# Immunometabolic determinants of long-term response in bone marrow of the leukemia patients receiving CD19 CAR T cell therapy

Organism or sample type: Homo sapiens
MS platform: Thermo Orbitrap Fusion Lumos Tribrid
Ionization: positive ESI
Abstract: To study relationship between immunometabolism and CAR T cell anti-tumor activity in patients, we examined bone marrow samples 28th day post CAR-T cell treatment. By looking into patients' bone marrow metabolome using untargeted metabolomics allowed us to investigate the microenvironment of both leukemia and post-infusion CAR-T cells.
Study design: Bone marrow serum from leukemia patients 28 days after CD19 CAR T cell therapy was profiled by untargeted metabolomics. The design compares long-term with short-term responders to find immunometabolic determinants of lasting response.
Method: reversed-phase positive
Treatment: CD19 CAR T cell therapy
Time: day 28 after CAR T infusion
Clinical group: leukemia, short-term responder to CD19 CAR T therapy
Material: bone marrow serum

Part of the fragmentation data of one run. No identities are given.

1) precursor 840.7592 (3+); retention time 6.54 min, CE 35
strong (>30%): 840.759 779.719 1048.503 1105.045 997.478 1104.545 1048.001 157.133 858.925 997.979

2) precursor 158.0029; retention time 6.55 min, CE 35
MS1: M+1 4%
strong (>30%): 97.007 78.997
medium (5-30%): 125.002 106.992 60.986 75.935 120.023
weak (<5%): 95.085 80.945 93.946

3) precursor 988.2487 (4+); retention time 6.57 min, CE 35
strong (>30%): 988.248 882.075
medium (5-30%): 882.409 881.741 1194.681 1195.683 882.744 919.771 843.732 897.513

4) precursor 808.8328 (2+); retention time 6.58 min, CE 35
strong (>30%): 808.832
medium (5-30%): 645.331 759.844 445.251 1077.528 905.482 758.414 574.294 256.093 760.344

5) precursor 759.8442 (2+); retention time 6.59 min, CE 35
strong (>30%): 645.331 445.251 295.103 574.293 238.082 905.483 187.071 442.156 1077.531
medium (5-30%): 614.204

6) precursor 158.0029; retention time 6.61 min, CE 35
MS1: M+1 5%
strong (>30%): 78.997 97.007 106.992
medium (5-30%): 125.002 60.986 75.935 80.945
weak (<5%): 63.002 70.065 43.018

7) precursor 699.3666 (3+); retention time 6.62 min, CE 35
strong (>30%): 244.129 927.488 927.989 926.986
medium (5-30%): 216.098 684.405 147.076 149.610 149.620 245.132

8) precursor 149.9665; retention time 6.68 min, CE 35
strong (>30%): 67.935 42.034 45.033 122.019 126.972 78.997 91.054 99.003 66.042 79.054

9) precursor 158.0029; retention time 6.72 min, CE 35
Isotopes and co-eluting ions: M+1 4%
strong (>30%): 78.997 97.007 106.992
medium (5-30%): 60.986 125.002 75.935 93.946 70.065
weak (<5%): 63.002 56.965

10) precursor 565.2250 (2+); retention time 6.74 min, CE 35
strong (>30%): 120.081 177.087
medium (5-30%): 149.617 149.607 230.077 149.627 235.108 207.113 149.597 324.156

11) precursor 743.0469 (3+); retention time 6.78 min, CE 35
strong (>30%): 927.486 926.984 375.170 927.987 216.098 684.404 226.119 1040.042 1039.537
medium (5-30%): 1040.541

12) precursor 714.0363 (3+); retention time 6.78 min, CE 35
strong (>30%): 726.840 726.617 726.728 726.506 129.102 817.443 817.569 726.950 817.318 726.396

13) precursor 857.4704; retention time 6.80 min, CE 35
strong (>30%): 857.469
medium (5-30%): 817.319 817.194 817.445 817.570
weak (<5%): 817.068 260.106 855.569 855.670 855.767

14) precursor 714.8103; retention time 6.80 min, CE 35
strong (>30%): 714.809
medium (5-30%): 713.142 713.227 654.057 713.057 260.106 712.975 654.156
weak (<5%): 602.346 129.102

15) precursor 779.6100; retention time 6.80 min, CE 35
strong (>30%): 779.609
medium (5-30%): 726.616 178.287 778.060 726.728 777.970 726.506
weak (<5%): 726.947 726.841 260.106

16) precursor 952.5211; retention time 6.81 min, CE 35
strong (>30%): 952.521
medium (5-30%): 178.287 950.854 950.964
weak (<5%): 947.741 260.106 950.628 947.514 950.743 947.852

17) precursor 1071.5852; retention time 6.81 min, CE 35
strong (>30%): 1071.584
weak (<5%): 1069.581 1064.083 260.106 1064.589 1069.333 119.036 1064.339 1069.711 909.838

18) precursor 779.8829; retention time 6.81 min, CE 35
strong (>30%): 779.881
medium (5-30%): 726.729 726.618 726.506 726.950 726.840 260.106 777.973 727.064 778.062

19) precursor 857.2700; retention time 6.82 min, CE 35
strong (>30%): 857.269
medium (5-30%): 817.444 817.193 817.319 855.667 817.694
weak (<5%): 260.106 852.868 678.716 855.367

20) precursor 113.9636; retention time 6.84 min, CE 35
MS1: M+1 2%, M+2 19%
strong (>30%): 71.029
medium (5-30%): 80.034 42.034 62.024 82.013 58.998 73.047 40.987 72.937
weak (<5%): 91.057

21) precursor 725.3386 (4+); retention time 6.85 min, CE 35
strong (>30%): 247.111 120.081 885.081
medium (5-30%): 884.747 885.416 879.078 457.715 334.143 856.071 885.750

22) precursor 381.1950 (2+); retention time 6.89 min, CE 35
strong (>30%): 201.123 120.080 70.065 229.118 166.086 269.124
medium (5-30%): 72.081 155.081 86.096 371.171

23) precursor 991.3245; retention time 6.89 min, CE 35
strong (>30%): 991.323
medium (5-30%): 120.080 985.964 985.460
weak (<5%): 457.714 985.715 110.071 662.296 201.105 422.196

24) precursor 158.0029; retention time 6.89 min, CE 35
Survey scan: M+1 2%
strong (>30%): 78.997 97.007 106.992
medium (5-30%): 125.002 60.986 75.935 56.965
weak (<5%): 63.002 70.065 95.085

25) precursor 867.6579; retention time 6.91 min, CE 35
strong (>30%): 867.657 120.080 857.403
medium (5-30%): 857.204 149.612 857.003 149.621 149.601 749.608 856.806

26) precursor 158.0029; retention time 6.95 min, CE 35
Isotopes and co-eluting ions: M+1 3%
strong (>30%): 78.997 97.007 106.992
medium (5-30%): 125.002 60.986 75.935
weak (<5%): 43.018 95.085 116.962 93.946

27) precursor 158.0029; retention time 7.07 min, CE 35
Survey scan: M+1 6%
strong (>30%): 78.997 97.007 106.992
medium (5-30%): 125.002 60.986 75.935
weak (<5%): 74.937 43.018 56.965 116.962

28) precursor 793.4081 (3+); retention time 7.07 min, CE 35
strong (>30%): 933.522 933.021 717.056 764.426 763.925 716.723 934.023 514.177
medium (5-30%): 717.392 213.086

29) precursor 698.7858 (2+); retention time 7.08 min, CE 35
strong (>30%): 120.081 177.087
medium (5-30%): 740.284 497.199 235.108 324.155 1073.414 240.134 611.243 926.348

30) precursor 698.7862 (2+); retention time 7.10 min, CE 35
strong (>30%): 120.081 177.087
medium (5-30%): 121.084 741.286 740.284 324.155 235.108 1074.417 497.199 240.134
